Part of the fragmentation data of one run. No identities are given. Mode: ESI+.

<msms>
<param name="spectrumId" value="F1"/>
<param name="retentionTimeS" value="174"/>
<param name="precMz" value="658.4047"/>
<mz>658.406 517.388 640.401 623.438 596.382 392.291 385.215 184.074 499.378 341.300 495.406 623.502 598.352 453.356 307.284 294.304 251.045 641.444 599.323 483.375 390.134 367.216 267.124 469.350 149.090 399.227 380.288 363.248</mz>
<intensity>100 28 11 4 4 3 3 2 2 2 2 2 2 1 1 1 1 1 1 1 1 1 1 1 1 1 1 1</intensity>
</msms>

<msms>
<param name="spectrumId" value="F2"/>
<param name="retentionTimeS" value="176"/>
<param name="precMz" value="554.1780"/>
<mz>371.101 537.433 355.068 223.062 281.052 266.998 327.203 449.382 207.032 536.318 519.137 429.084 133.086 422.223 341.019 537.142 297.079 89.060 496.236 299.301 343.323 104.105 536.448 211.239 265.162 265.026 535.710 199.127</mz>
<intensity>100 69 68 23 20 18 10 9 8 8 8 7 7 6 6 5 5 4 3 3 3 3 3 3 3 2 2 2</intensity>
</msms>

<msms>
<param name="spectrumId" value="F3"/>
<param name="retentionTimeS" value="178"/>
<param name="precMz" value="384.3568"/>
<mz>59.062 302.144 367.319 349.299 367.348 366.324 102.130 366.351 123.121 331.294 367.268 301.141 88.113 349.323 297.231 367.376 352.319 367.283 325.312 288.935 366.200 366.265 343.243 184.081 135.121 137.132 121.100 161.135</mz>
<intensity>100 78 37 24 21 20 19 14 14 12 12 12 9 9 8 8 7 7 6 6 5 5 5 5 5 4 4 4</intensity>
</msms>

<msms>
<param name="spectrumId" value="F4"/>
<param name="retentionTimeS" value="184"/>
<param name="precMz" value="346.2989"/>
<mz>199.168 329.005 328.292 98.984 329.271 305.246 252.998 329.083 174.991 254.254 329.301 286.167 251.000 176.987 311.222 311.291 329.231 185.152 329.194 59.062 113.097 69.071 297.278 71.086 272.268 88.114 279.269 85.101</mz>
<intensity>100 66 63 27 23 17 16 16 12 11 11 10 9 8 8 8 8 6 6 5 5 5 4 4 4 4 3 3</intensity>
</msms>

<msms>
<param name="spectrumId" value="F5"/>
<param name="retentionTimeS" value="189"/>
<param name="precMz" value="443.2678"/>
<mz>323.225 425.376 443.265 309.210 383.251 256.263 123.116 383.286 322.311 324.229</mz>
<intensity>100 48 44 44 22 10 5 4 4 3</intensity>
</msms>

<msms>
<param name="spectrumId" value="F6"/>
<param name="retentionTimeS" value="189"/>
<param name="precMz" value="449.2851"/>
<mz>367.281 59.062 449.279 389.260 307.254 315.232 104.991 184.071 414.356 408.347 431.369 391.252 346.176</mz>
<intensity>100 55 53 33 7 7 7 4 3 3 2 2 2</intensity>
</msms>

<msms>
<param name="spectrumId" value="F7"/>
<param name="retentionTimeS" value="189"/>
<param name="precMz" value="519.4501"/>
<mz>519.446 475.373 502.396 382.306 59.061 159.062 442.318 484.366 502.344 491.366 381.300 484.419 463.316 160.067 501.343 442.335 423.316</mz>
<intensity>100 100 26 25 15 12 9 7 6 5 5 4 4 3 2 2 2</intensity>
</msms>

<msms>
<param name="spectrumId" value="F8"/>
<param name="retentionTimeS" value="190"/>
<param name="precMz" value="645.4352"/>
<mz>301.139 645.438 367.280 301.085 628.465 610.452 300.183</mz>
<intensity>100 44 14 3 3 2 2</intensity>
</msms>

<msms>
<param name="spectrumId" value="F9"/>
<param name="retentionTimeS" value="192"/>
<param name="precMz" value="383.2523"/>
<mz>323.225 383.255 301.142 365.327 365.315 341.240</mz>
<intensity>100 45 6 4 2 2</intensity>
</msms>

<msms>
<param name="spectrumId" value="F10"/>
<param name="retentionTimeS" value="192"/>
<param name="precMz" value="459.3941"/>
<mz>459.390 59.063 441.374 423.349 378.308 235.204 441.284 424.389 410.321 403.205 189.163 360.296 339.197 338.195 442.271 442.327 399.330 184.074 205.995 424.322</mz>
<intensity>100 25 3 2 2 2 1 1 1 1 1 1 1 1 1 1 1 1 1 1</intensity>
</msms>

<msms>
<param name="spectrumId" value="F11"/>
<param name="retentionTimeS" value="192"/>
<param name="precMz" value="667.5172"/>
<mz>667.521 607.498 323.226 309.208 552.504 383.248 649.430 650.466 665.377</mz>
<intensity>100 22 21 17 9 5 2 1 1</intensity>
</msms>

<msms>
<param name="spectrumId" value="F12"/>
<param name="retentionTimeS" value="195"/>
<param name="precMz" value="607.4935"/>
<mz>301.140 607.494 323.225 329.242 547.362 549.352</mz>
<intensity>100 91 85 66 5 5</intensity>
</msms>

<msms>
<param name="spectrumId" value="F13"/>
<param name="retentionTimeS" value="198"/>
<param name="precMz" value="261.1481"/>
<mz>98.975 158.993 160.033 99.979 141.000 159.028 159.997 139.999 226.192 219.101 201.064 174.108 226.176 220.022 191.179 79.059 54.986 95.088</mz>
<intensity>100 69 60 49 28 26 20 19 14 14 13 12 9 9 9 6 5 3</intensity>
</msms>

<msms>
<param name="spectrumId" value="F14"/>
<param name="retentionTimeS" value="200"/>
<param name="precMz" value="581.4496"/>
<mz>581.454 59.063 302.146 301.139 303.151 563.463 521.315 519.258 546.401 303.184 521.202</mz>
<intensity>100 12 11 10 7 1 1 1 1 1 1</intensity>
</msms>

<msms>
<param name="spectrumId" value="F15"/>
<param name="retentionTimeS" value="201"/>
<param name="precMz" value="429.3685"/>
<mz>429.365 59.063 412.353 88.113 380.326 362.314 184.071 369.318 394.244 185.071 107.080</mz>
<intensity>100 57 4 3 3 3 2 2 1 1 1</intensity>
</msms>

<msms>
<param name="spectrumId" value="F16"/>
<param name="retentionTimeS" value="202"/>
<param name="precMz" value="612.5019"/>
<mz>612.502 595.478 577.441 577.498 554.424 133.083 577.380 357.335 279.152 371.238 457.000 595.399 313.314 487.060 413.250 149.025 177.115 313.268 559.432 279.168 317.300 221.147 487.039 269.281 89.058 341.311 339.293 334.333</mz>
<intensity>100 19 5 5 4 3 3 3 3 3 3 2 2 2 2 2 2 2 2 2 2 1 1 1 1 1 1 1</intensity>
</msms>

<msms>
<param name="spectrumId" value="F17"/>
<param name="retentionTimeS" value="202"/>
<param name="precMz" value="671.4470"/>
<mz>393.297 671.457 301.143 573.491</mz>
<intensity>100 53 13 2</intensity>
</msms>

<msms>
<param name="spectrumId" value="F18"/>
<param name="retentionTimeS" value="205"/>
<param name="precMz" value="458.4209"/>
<mz>458.416 88.113 377.311 441.353 398.288 398.303 423.335 409.322 441.317 184.071 391.357 409.361 423.366 423.387 59.062 377.333 423.273 391.302 359.294 149.129 439.911 399.251 399.332 395.394 357.257 198.989 185.075 301.139</mz>
<intensity>100 67 21 18 12 8 8 7 7 7 7 6 5 5 5 4 4 4 3 3 3 3 3 3 3 3 2 2</intensity>
</msms>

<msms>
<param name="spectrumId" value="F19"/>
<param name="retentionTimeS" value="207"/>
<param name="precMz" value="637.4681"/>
<mz>637.466 628.954 629.452 133.085 177.111 89.059 221.138 359.370 502.808 341.340 358.374 184.073 355.787 397.238 265.167 496.405 494.299 619.496 199.123 309.194 385.360 577.360 131.068 385.374 619.402 353.212 635.936</mz>
<intensity>100 14 5 4 3 3 2 2 2 1 1 1 1 1 1 1 1 1 1 1 1 1 1 1 1 1 1</intensity>
</msms>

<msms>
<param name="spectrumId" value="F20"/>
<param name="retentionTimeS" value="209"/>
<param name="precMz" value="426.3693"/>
<mz>426.366 59.062 391.359 409.347 301.130 409.376 184.072 366.313 345.375 331.294 88.112 240.148 409.322 409.272 377.317</mz>
<intensity>100 66 11 6 5 4 2 2 2 2 1 1 1 1 1</intensity>
</msms>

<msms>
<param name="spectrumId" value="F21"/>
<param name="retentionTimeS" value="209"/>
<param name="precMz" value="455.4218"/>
<mz>414.268 88.112 455.417 413.265 302.151 438.401 437.399 184.077 438.273 301.142 437.341 395.303 59.063</mz>
<intensity>100 87 76 7 6 5 3 3 3 3 3 2 2</intensity>
</msms>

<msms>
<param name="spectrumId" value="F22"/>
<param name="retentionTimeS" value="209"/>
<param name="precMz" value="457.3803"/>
<mz>457.380 397.292 59.062 88.112 285.168 323.223 173.039 416.275 184.074 439.363 440.387 408.360 421.404 155.032 337.256 89.115 296.199 295.196 440.326 422.373 285.155 390.303 376.390 373.296 326.740 313.275 311.118 455.862</mz>
<intensity>100 69 30 14 13 13 11 10 9 8 6 6 6 6 6 5 5 4 4 3 3 3 3 3 2 2 2 2</intensity>
</msms>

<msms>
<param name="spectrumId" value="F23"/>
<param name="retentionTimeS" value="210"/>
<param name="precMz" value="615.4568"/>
<mz>615.454 606.942 607.442 133.085 177.111 89.060 341.343 221.135 480.798 440.346 385.368 605.492 397.246 309.190 199.123 301.145 605.014 265.162 59.062 591.351 472.288 597.361 385.352 557.279</mz>
<intensity>100 17 7 5 4 3 2 2 2 1 1 1 1 1 1 1 1 1 1 1 1 1 1 1</intensity>
</msms>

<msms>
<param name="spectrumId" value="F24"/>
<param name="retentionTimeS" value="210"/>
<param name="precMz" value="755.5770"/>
<mz>413.264 365.302 737.490 371.311 738.556 365.135 184.075 696.507</mz>
<intensity>100 16 6 5 5 4 4 3</intensity>
</msms>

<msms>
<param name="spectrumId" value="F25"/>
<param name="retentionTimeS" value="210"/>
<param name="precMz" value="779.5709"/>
<mz>779.566 596.504 720.498 184.072 268.263 761.472 761.513 371.315 372.312 413.258 617.175 638.476 389.333 212.240</mz>
<intensity>100 15 11 3 2 1 1 1 1 1 1 1 1 1</intensity>
</msms>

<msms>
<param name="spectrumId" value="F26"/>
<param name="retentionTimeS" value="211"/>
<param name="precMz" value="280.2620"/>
<mz>150.026 149.023 206.088 205.084 121.028 122.031</mz>
<intensity>100 99 18 6 5 4</intensity>
</msms>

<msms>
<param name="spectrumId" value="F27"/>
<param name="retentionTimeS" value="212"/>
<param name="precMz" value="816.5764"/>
<mz>816.568 798.555 184.071 780.518 657.512 675.513 639.497 762.495</mz>
<intensity>100 21 11 2 2 2 1 1</intensity>
</msms>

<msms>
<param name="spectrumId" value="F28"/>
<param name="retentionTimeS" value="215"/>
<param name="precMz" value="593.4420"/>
<mz>593.441 584.925 585.432 133.085 177.111 89.060 450.278 221.136 535.363 341.343 535.469 458.790 184.069 575.456 265.164 385.367 353.213 547.322 447.307 591.534 576.911 155.098 400.336 463.303 124.082 557.461 199.121</mz>
<intensity>100 12 6 4 3 3 1 1 1 1 1 1 1 1 1 1 1 1 1 1 1 1 1 1 1 1 1</intensity>
</msms>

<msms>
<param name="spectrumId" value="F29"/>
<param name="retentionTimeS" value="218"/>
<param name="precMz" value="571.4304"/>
<mz>571.428 562.915 413.265 563.418 133.085 177.111 89.059 428.252 59.062 536.438 293.200 518.460 221.138 436.774 385.362 341.351 199.122 554.471 341.329 553.352 547.343 447.412 554.393 453.378 309.197 265.161 71.089 124.079</mz>
<intensity>100 21 6 6 5 3 3 2 2 2 2 1 1 1 1 1 1 1 1 1 1 1 1 1 1 1 1 1</intensity>
</msms>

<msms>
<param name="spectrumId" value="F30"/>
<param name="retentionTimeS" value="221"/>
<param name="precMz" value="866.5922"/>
<mz>866.583 848.573 184.072 807.498 681.502 830.497 683.475 808.537 807.424 848.515 681.536 830.546 475.419 806.429 806.499 725.531 848.484 808.464 476.436 459.256 683.540 807.454</mz>
<intensity>100 12 8 3 2 1 1 1 1 1 1 1 1 1 1 1 1 1 1 1 1 1</intensity>
</msms>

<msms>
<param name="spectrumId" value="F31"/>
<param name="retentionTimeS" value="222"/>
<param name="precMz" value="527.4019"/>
<mz>527.405 518.894 133.087 519.395 177.114 510.455 392.755 386.274 385.390 384.239 221.139 525.709 509.385 57.072 71.086 89.060 510.417 469.285 59.061 146.097 510.383 124.080 117.087 199.126</mz>
<intensity>100 42 10 6 5 3 3 2 2 2 2 2 2 2 2 2 2 2 1 1 1 1 1 1</intensity>
</msms>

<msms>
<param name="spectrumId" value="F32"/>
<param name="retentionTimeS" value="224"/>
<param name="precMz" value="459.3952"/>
<mz>459.393 59.062 301.142 69.047 399.329 442.335 381.321 391.292 424.378 424.329 88.112 442.367 184.069 399.299 401.331 442.397 442.199 441.357 399.236 316.184 441.396 74.099 401.360 201.110 392.342 167.101 441.375</mz>
<intensity>100 31 10 7 4 4 2 2 2 2 1 1 1 1 1 1 1 1 1 1 1 1 1 1 1 1 1</intensity>
</msms>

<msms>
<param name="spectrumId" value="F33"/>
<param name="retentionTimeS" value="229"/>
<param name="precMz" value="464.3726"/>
<mz>464.370 74.098 423.322 447.126 184.072 343.012 88.111 431.093 429.089 171.136 447.310 404.363 404.311 446.394 429.337 417.343 447.410 381.181 391.284 302.142 447.356 447.091 414.224 102.130 406.300 377.273 363.200 71.086</mz>
<intensity>100 37 25 5 4 3 3 3 3 3 2 2 2 2 2 2 2 1 1 1 1 1 1 1 1 1 1 1</intensity>
</msms>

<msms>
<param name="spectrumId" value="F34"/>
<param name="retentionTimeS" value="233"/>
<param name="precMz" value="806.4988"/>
<mz>385.272 307.227 788.526 789.478 184.071 747.462 414.269 748.558 413.267 623.451 770.505 415.268 789.548 771.483 771.456 617.466 747.502 416.274 647.498 665.466 415.285 623.480 416.298 730.526 387.278 748.495 746.554 311.234</mz>
<intensity>100 84 60 42 41 38 29 23 21 18 15 14 11 10 9 9 9 9 8 8 7 6 6 6 5 5 5 5</intensity>
</msms>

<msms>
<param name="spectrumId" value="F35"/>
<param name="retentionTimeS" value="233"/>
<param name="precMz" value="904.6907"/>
<mz>904.694 887.368 888.385 887.677 387.289 887.549 845.505 769.301 385.270 691.243 886.532 869.567 809.315 886.594 389.303 887.514 770.283 184.076 869.524 721.490 809.352</mz>
<intensity>100 84 12 8 7 6 5 5 5 4 4 4 3 3 3 3 2 2 2 2 2</intensity>
</msms>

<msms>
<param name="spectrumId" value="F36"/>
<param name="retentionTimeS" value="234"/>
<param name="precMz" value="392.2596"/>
<mz>149.023 150.026 167.033 280.163 168.037 279.159 71.087 121.028 113.133 57.072 262.152</mz>
<intensity>100 51 13 7 6 4 3 2 2 2 2</intensity>
</msms>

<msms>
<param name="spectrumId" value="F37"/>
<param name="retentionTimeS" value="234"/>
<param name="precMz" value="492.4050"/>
<mz>102.128 492.404 419.241 475.297 363.174 475.317 307.116 391.288 251.049 101.106 149.028 397.078 60.083 362.191</mz>
<intensity>100 76 24 21 20 10 9 6 5 5 4 3 2 2</intensity>
</msms>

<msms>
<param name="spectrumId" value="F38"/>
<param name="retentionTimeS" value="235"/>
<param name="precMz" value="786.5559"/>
<mz>786.545 768.536 184.073 750.517 601.476 627.491 645.482 601.527 601.495 341.312 784.020 750.476 391.237 609.486 617.311 185.078 627.458 727.450 645.449 396.299 532.279 627.527 313.292 686.473 193.114</mz>
<intensity>100 23 11 4 3 3 2 2 1 1 1 1 1 1 1 1 1 1 1 1 1 1 1 1 1</intensity>
</msms>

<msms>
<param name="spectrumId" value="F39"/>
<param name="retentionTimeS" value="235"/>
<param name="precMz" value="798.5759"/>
<mz>391.284 780.526 184.073 149.023 639.495 657.510 762.504 279.161 167.035 435.276 408.312 739.483 261.148 407.238 390.275 364.265 392.286 497.237 409.260 762.541 621.496 113.133</mz>
<intensity>100 73 26 17 15 14 12 10 6 5 5 5 4 4 4 3 3 3 2 2 2 2</intensity>
</msms>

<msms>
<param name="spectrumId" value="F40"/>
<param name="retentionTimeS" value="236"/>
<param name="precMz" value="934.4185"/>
<mz>917.388 934.429 799.315 639.498 493.215 657.499 893.397 889.386 904.336 899.508</mz>
<intensity>100 27 8 5 4 3 3 3 2 2</intensity>
</msms>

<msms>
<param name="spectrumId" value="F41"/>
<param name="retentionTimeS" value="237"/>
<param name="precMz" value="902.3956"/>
<mz>885.366 767.288 902.393 807.320 886.366 689.242 887.324 649.210 887.766 729.274 882.542</mz>
<intensity>100 13 11 11 10 6 6 5 2 2 2</intensity>
</msms>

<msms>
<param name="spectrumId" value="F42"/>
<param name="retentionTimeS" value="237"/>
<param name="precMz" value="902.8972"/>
<mz>886.369 885.366 768.293 808.324 767.290 807.322 887.369 689.243 902.898 690.246 649.211 650.214</mz>
<intensity>100 62 9 8 7 5 5 3 3 3 3 3</intensity>
</msms>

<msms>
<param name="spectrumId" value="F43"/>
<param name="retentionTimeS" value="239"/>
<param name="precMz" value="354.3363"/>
<mz>354.336 184.071 88.076 268.264 212.236 125.000 269.267 86.098 240.232 70.067 57.071 71.087 319.307</mz>
<intensity>100 14 8 7 2 1 1 1 1 1 1 1 1</intensity>
</msms>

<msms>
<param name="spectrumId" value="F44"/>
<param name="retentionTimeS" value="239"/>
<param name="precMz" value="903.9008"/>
<mz>887.372 886.369 885.369 769.295 888.375 768.292 809.326 808.324 690.245 903.899 650.214 691.249</mz>
<intensity>100 53 8 7 7 7 6 5 3 2 2 2</intensity>
</msms>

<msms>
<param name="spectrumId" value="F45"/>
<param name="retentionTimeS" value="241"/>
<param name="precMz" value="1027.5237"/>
<mz>143.153 967.355 885.355 143.117 907.358 967.402 908.344 983.379 968.347 967.460 907.317 985.377 767.287 886.398 885.419 986.298 968.409 886.357 887.343</mz>
<intensity>100 54 33 19 15 8 7 6 6 5 4 3 3 3 3 3 3 3 2</intensity>
</msms>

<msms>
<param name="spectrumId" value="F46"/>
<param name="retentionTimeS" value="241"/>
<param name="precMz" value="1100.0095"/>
<mz>907.346 885.367 886.373 908.346 1099.996 904.867 887.378 902.390 905.378 888.372 767.281 391.283 889.388 904.408 903.390 807.297</mz>
<intensity>100 95 32 23 17 14 10 10 9 7 4 3 3 3 3 2</intensity>
</msms>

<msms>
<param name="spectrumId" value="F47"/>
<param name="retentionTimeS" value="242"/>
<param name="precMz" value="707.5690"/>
<mz>707.566 524.502 648.497 184.072 268.261</mz>
<intensity>100 20 12 6 4</intensity>
</msms>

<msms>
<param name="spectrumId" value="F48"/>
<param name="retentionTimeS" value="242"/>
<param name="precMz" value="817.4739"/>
<mz>799.544 566.514 184.072 375.293 749.582 658.515 676.527 256.260 375.793 781.515 567.510 185.074 781.549 640.487 750.589 690.519 738.509 341.299 342.313 640.513 774.465 756.487 767.290 767.316 657.507 763.510 410.267 799.612</mz>
<intensity>100 96 92 82 41 36 35 32 18 17 17 12 12 9 8 7 6 5 5 5 5 5 5 4 4 4 4 3</intensity>
</msms>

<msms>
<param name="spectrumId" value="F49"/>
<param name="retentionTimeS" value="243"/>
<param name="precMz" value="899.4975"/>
<mz>891.374 899.510 881.594 892.365 885.369 184.073 890.372 881.667 841.572 841.609 839.530 639.494 639.526 892.403 891.426 882.494 863.573 812.522 696.546 881.515 881.544 863.520 839.486 869.935 385.272 341.313 569.269 399.261</mz>
<intensity>100 47 46 34 31 21 19 17 17 13 13 11 10 10 9 8 8 7 7 6 6 6 6 4 4 4 3 3</intensity>
</msms>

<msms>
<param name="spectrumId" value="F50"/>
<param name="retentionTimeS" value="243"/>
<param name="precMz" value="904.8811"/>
<mz>888.376 887.374 885.367 886.372 769.297 770.298 809.331 810.330</mz>
<intensity>100 42 20 8 5 5 4 4</intensity>
</msms>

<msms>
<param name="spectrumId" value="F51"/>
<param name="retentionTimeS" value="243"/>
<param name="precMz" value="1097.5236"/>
<mz>885.368 886.370 902.393 903.397 902.900 391.283 767.287</mz>
<intensity>100 28 26 6 5 3 3</intensity>
</msms>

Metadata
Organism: Mus musculus
This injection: material: macrophages; method: QTOF positive mode; genotype: wild type
Title: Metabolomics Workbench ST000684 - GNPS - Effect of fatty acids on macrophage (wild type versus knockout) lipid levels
